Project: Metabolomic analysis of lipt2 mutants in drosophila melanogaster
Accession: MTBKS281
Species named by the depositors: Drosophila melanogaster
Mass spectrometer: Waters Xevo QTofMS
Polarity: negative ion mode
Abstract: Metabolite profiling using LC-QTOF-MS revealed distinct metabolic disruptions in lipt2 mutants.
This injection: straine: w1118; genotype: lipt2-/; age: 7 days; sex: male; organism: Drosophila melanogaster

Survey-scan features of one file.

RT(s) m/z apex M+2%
827 73.029 4.1e0 -
827 181.073 2.8e1 -
827 118.970 1.0e1 -
827 182.068 2.0e0 -
828 118.929 2.4e1 -
828 158.341 5.6e0 -
829 114.054 6.1e0 -
829 105.022 5.1e0 -
829 182.987 1.4e1 -
829 307.122 4.1e0 -
829 111.034 2.5e0 -
830 142.373 2.0e0 -
831 120.928 1.0e1 -
831 87.011 8.1e0 -
832 87.046 1.3e1 -
832 202.103 9.1e0 -
834 132.948 3.0e1 -
834 159.108 2.3e1 -
834 102.959 1.5e1 -
834 229.148 1.2e1 -
834 161.078 5.1e0 -
834 248.133 5.1e0 -
834 105.017 4.1e0 -
834 78.921 3.0e0 -
834 182.992 2.0e1 -
834 129.088 3.1e0 -
834 187.039 3.0e0 -
835 142.020 2.6e1 -
835 109.038 4.1e0 -
836 292.145 6.1e0 -
836 61.022 5.1e0 -
837 102.956 1.6e1 -
837 231.158 1.5e1 -
838 101.934 5.3e0 -
839 155.069 1.5e1 -
839 134.893 9.5e0 -
839 145.044 4.1e0 -
839 120.933 9.7e0 -
839 134.941 9.0e0 -
839 137.030 6.4e0 -
